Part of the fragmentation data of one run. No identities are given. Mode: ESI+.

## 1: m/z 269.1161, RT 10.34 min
mz,intensity
182.091,100
223.143,59
251.052,20
224.047,5
183.089,4
165.001,2

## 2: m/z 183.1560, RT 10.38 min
mz,intensity
155.176,100
127.104,19
156.129,8

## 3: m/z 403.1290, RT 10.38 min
mz,intensity
375.091,100
306.095,35
374.243,12
373.447,4
306.886,3
278.151,3

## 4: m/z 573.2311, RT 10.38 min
mz,intensity
516.220,100
554.303,46
556.186,36
545.229,31
555.284,31
517.183,20
538.259,16
544.187,16
528.139,10
403.165,9
537.165,9
557.281,9
526.136,9
524.066,8
515.527,8
459.146,8
363.101,8
375.176,8
546.202,7
416.105,7
527.236,7
491.428,7
441.124,7
508.195,7
529.086,7
513.109,6
506.341,6
507.161,5
473.171,5
480.189,5
543.219,5
306.070,5
460.081,4
511.356,4
559.378,4
461.223,4

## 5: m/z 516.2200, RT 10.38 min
mz,intensity
403.173,100
470.208,15
375.122,11

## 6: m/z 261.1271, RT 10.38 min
mz,intensity
233.163,100
191.108,89
219.112,60
163.040,9
205.077,8
192.129,7
219.923,6
146.087,5
173.961,3
234.043,3
232.236,2

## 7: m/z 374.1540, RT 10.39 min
mz,intensity
346.101,100
356.225,30
136.078,27
355.103,26
345.178,23
261.113,15
347.097,13
329.110,12
357.319,12
328.137,9
330.216,9
327.261,9
344.065,7
331.160,5
332.171,4
237.151,4
314.035,3
281.069,3
301.122,3
317.169,3
229.172,3
310.094,3
343.179,3
249.098,3
309.158,3
316.083,2
284.031,2
216.065,2
326.173,2
199.199,2
218.061,2
338.217,2

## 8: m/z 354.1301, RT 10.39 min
mz,intensity
308.193,100
336.188,53
211.070,25
326.172,19
280.146,14
255.979,12
228.129,11
307.150,10
270.184,9
337.131,9
306.209,9
309.167,8
294.112,8
210.023,8
229.051,7
256.953,6
242.115,5
241.005,4
215.115,4
258.077,4
269.132,4
327.092,4
335.071,3
183.175,3
271.000,3
243.901,3
309.921,2
324.142,2
305.109,2
290.225,2
298.175,2

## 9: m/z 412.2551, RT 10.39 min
mz,intensity
384.212,100
299.151,26
385.214,21
367.223,12
394.229,10
298.151,6
383.263,4
299.967,3
342.210,3
271.145,2

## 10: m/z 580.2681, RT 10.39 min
mz,intensity
563.172,100
562.240,87
514.210,83
544.200,73
526.159,43
545.263,27
535.198,18
551.279,16
553.151,15
467.981,15
515.199,13
467.240,13
536.297,12
517.073,11
379.905,11
505.483,10
500.770,9
322.017,9
385.037,9
556.160,8
339.093,8
571.658,8
416.105,7
566.558,7
552.073,7
466.190,7
516.143,7
534.242,7
337.045,7
533.062,6
354.039,6
488.223,6
478.292,6
425.126,6
529.124,6
435.263,5

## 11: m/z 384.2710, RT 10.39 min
mz,intensity
367.225,100
310.184,52
299.137,28
239.257,25
366.197,23
271.139,21
368.206,18
311.259,9
300.029,8
197.052,7
300.825,7
282.187,6
356.206,5
339.206,4
240.171,4
337.139,4
342.223,3
211.127,3
375.805,2
253.222,2
341.070,2

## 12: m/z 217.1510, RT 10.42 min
mz,intensity
172.103,100
70.000,25
189.129,20
120.098,17
173.075,4
199.148,3

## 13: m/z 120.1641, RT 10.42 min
mz,intensity
93.028,100
103.045,61
91.026,10
104.062,8
94.115,7
80.036,5
79.094,4

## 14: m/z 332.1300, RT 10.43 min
mz,intensity
257.076,100
304.127,65
314.091,48
303.098,23
256.149,23
313.121,21
305.125,18
258.093,15
286.166,14
229.047,12
285.106,11
200.116,10
315.070,9
287.208,8
259.078,7
288.159,6
318.146,6
289.127,6
217.151,6
228.147,6
189.110,5
230.037,4
260.043,4
188.165,4
301.962,4
218.071,4
175.083,3
216.161,3
119.959,3
301.020,3
273.162,3
241.096,3
290.128,3
187.063,3
275.071,3
295.043,3

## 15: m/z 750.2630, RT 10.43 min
mz,intensity
732.248,100
722.236,74
679.234,61
508.236,60
733.218,47
731.213,45
723.273,34
714.249,31
603.320,28
653.191,26
680.245,23
483.204,21
613.301,20
639.227,17
741.541,17
480.204,17
310.038,16
707.212,16
510.172,16
451.154,16
704.244,16
612.257,14
338.145,14
481.108,13
542.178,13
413.188,13
681.202,12
614.242,12
509.093,12
484.090,11
652.124,10
383.136,10
727.399,10
605.119,8
638.219,8
676.467,8

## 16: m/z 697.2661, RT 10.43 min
mz,intensity
679.271,100
669.195,42
626.189,35
680.302,33
550.197,27
670.295,18
627.279,9
652.224,9
551.160,8
439.150,8
582.184,7
285.151,6
608.044,5
529.133,5
600.285,5
609.316,5
481.978,4
601.116,4
430.152,4
515.340,4
385.214,4
678.380,4
325.147,4
443.274,4
361.095,3
610.211,3
612.195,3
442.220,3
653.127,3
339.288,3
624.613,3
516.172,2
628.310,2
511.190,2
211.166,2
456.262,2

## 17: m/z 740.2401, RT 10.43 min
mz,intensity
510.224,100
723.323,60
511.259,46
722.006,43
569.172,37
724.298,27
695.231,27
612.221,24
414.162,23
657.468,21
498.163,19
698.155,18
560.192,18
697.203,17
285.153,16
541.226,16
542.292,14
569.969,14
679.209,13
485.239,13
730.359,12
613.380,12
671.166,12
696.109,12
643.421,12
605.281,11
652.139,11
725.076,11
717.363,10
513.176,9
438.132,9
707.903,8
550.266,8
457.094,8
598.222,7
486.476,7

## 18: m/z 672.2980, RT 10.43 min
mz,intensity
654.313,100
644.305,93
645.341,40
559.245,38
655.223,34
627.244,21
544.116,18
431.181,16
560.236,15
570.268,12
514.162,11
601.465,9
458.305,7
403.223,7
516.470,7
457.312,6
585.196,6
628.090,6
480.149,5
569.149,5
583.228,5
545.147,4
318.265,4
505.273,4
502.193,3
602.670,3
587.329,3
599.186,3
361.102,3
658.731,3
525.487,3
603.410,3
455.925,3
641.291,3
226.140,3
475.210,3

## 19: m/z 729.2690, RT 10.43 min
mz,intensity
711.212,100
710.276,52
693.237,43
712.355,32
692.253,30
563.152,26
701.344,21
631.148,16
684.283,16
663.224,14
700.259,14
615.340,13
672.150,13
682.276,12
541.043,12
613.151,12
713.242,11
694.160,10
559.148,10
632.160,10
510.206,10
659.257,10
581.125,9
666.234,9
657.228,9
580.182,8
443.135,8
522.295,8
720.342,8
675.101,8
525.794,8
655.272,8
673.882,7
697.988,7
614.118,7
350.996,7

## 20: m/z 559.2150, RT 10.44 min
mz,intensity
531.220,100
541.235,64
532.228,57
514.258,25
431.144,23
446.258,20
403.202,9
188.112,8
488.104,7
447.428,7
515.239,7
530.344,6
318.146,6
542.097,6
344.217,6
335.217,5
549.590,5
474.245,4
444.336,4
367.185,4
428.091,4
529.184,3
290.109,3
486.308,3
456.165,3
458.161,3
366.060,3
457.045,3
402.147,3
459.218,2
378.046,2
540.055,2
375.260,2
440.110,2
389.104,2
319.658,2

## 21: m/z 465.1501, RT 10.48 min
mz,intensity
295.098,100
447.161,48
436.206,47
437.195,40
277.162,35
267.131,32
408.095,31
446.154,25
448.134,22
438.149,19
420.197,13
296.026,9
268.040,8
409.119,8
313.129,8
351.183,8
318.166,8
419.116,8
421.145,8
418.159,7
334.097,7
352.197,6
406.108,6
307.019,5
333.070,5
262.098,5
449.036,4
337.286,4
429.143,4
404.162,4
380.082,4
394.176,4
345.263,4
430.140,4
435.095,4
321.093,4

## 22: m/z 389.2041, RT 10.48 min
mz,intensity
371.189,100
323.185,59
372.180,13
362.203,8
370.144,8
353.165,7
324.119,7
245.222,5
361.170,5
360.097,4
344.128,3
343.246,2

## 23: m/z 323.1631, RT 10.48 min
mz,intensity
277.211,100
210.081,99
164.057,67
278.163,21
210.988,9
165.005,8
135.037,7
141.081,4
108.129,4
117.103,3
305.153,2
142.107,2
295.115,2

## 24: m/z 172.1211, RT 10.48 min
mz,intensity
144.092,100
129.085,25
157.125,20
143.041,17
105.047,16
145.110,15
155.043,10
130.083,6
156.060,4
91.049,4
131.061,3
68.055,2
115.057,2
153.084,2

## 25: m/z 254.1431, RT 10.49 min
mz,intensity
226.166,100
141.043,21
209.176,12
227.142,7
235.122,6
237.063,4
236.047,3
211.172,2

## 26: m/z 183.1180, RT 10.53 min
mz,intensity
138.171,100
155.174,95
127.113,15
156.181,6
70.046,5
139.168,3

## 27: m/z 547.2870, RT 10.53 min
mz,intensity
503.279,100
177.140,78
459.232,76
309.076,70
265.189,50
529.184,49
221.099,48
415.287,38
397.185,35
353.212,33
327.174,23
441.180,23
371.320,19
530.216,17
283.154,16
175.082,14
528.270,12
519.172,12
518.129,12
504.253,11
505.463,11
502.018,11
219.063,10
433.112,9
353.958,8
472.244,8
481.057,7
444.125,7
485.260,7
520.213,6
501.202,6
416.205,6
460.082,6
267.172,6
457.174,5
449.353,5

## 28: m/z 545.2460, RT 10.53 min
mz,intensity
527.188,100
528.195,96
526.190,71
517.092,53
471.176,34
518.293,32
430.146,31
474.232,31
510.148,25
500.094,23
243.086,22
400.962,21
509.093,21
432.344,19
479.202,18
431.160,17
501.177,16
516.190,15
508.100,13
383.055,13
473.147,13
499.166,13
492.011,13
504.006,13
478.286,12
502.113,12
419.225,11
511.185,11
498.179,11
475.037,11
477.176,10
402.223,10
354.133,10
404.218,10
286.170,9
258.926,9

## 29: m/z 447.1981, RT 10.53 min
mz,intensity
419.216,100
348.069,21
420.197,16
357.973,12
376.267,11
247.117,10
348.946,7
402.151,7
277.220,7
318.243,6
363.219,5
430.099,4
418.298,4
401.125,4
384.074,3
439.652,3
228.791,3
171.143,3
417.180,3
408.084,2
201.043,2

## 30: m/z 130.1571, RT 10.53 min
mz,intensity
83.918,100
86.066,71
124.893,64
77.963,32
67.954,29

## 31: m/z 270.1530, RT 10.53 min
mz,intensity
253.128,100
225.127,59
252.138,35
132.110,24
159.078,9
223.149,7
153.030,6
225.919,4
139.061,4
125.075,3
251.139,2
254.151,2

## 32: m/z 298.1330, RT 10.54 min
mz,intensity
280.136,100
130.120,60
270.106,47
252.089,24
187.078,6
225.103,6
215.030,4
253.011,4
281.103,4
237.093,4
235.093,4
279.245,3
269.226,3
270.943,3

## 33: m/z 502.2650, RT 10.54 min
mz,intensity
474.300,100
431.208,47
457.207,31
389.218,28
355.252,28
318.145,28
484.191,25
475.245,18
432.159,17
344.154,11
290.135,6
390.173,6
298.141,6
403.216,5
485.166,4
458.131,4
188.033,4
460.225,4
456.236,4
356.218,4
429.048,4
287.158,4
319.089,4
361.184,3
473.448,3
261.161,3
273.130,3
203.171,2
170.982,2
350.155,2
332.163,2
430.215,2
345.063,2
417.151,2

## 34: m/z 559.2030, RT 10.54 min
mz,intensity
541.231,100
542.219,75
531.207,56
540.202,51
523.238,31
530.192,28
514.193,24
532.174,19
516.109,18
375.164,16
522.117,16
493.199,16
446.170,14
431.101,13
549.459,12
494.173,11
296.048,10
524.199,10
412.188,10
513.162,9
413.284,9
534.693,9
515.143,9
261.079,9
512.268,9
511.451,8
429.104,8
488.243,8
484.068,8
465.118,8
401.082,8
371.212,8
430.093,8
517.478,8
459.224,7
443.247,7

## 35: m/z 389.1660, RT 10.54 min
mz,intensity
361.166,100
318.152,100
276.138,21
362.178,20
319.138,20
294.125,13
205.075,9
344.163,9
360.015,8
371.132,8
242.157,7
171.069,5
231.074,4
120.045,4
237.128,3
343.116,3
184.981,3
291.258,3
371.939,3
177.213,3
243.071,3
269.093,2
332.101,2
304.074,2
300.064,2
370.184,2

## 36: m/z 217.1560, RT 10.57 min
mz,intensity
172.103,100
70.012,26
189.180,19
120.052,17
173.103,12
199.102,3
190.162,3

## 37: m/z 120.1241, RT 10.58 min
mz,intensity
92.980,100
103.115,80
94.301,17
91.063,13

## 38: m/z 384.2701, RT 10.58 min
mz,intensity
367.194,100
310.227,46
299.137,32
271.155,20
239.186,19
368.116,17
339.176,15
366.263,11
311.141,6
211.144,5
197.109,3
300.100,3
340.207,3
254.157,3
188.141,3
341.087,2
272.120,2
240.152,2

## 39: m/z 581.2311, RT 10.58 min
mz,intensity
562.204,100
564.140,95
563.100,71
536.195,57
506.862,38
545.184,30
394.221,30
554.195,30
553.132,29
534.293,27
552.226,27
537.276,23
546.114,23
515.248,20
508.510,19
424.148,17
538.199,16
435.032,16
428.071,15
481.992,15
465.127,14
514.135,14
547.293,14
467.166,13
544.162,13
464.112,13
451.180,13
452.354,13
565.268,12
551.207,12
511.168,12
238.131,12
468.145,12
327.067,12
520.972,11
262.035,11

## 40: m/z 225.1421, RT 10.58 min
mz,intensity
197.114,100
180.068,59
158.095,57
208.101,55
207.061,38
198.044,32
182.057,31
181.004,27
130.103,26
183.095,21
169.085,20
170.087,13
132.057,11
168.051,11
196.131,10
142.080,9
184.101,8
209.178,7
159.073,7
108.082,6
144.029,5
143.043,5
156.058,3
210.079,3
80.056,3
106.105,3
195.042,2

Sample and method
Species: Trichophyton erinacei
Mass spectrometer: Orbitrap Fusion
Extract: HP-20 resin, acetone eluate
Material: culture broth extract
Strain: IMI 101051
Medium: Sabouraud dextrose broth
Dataset: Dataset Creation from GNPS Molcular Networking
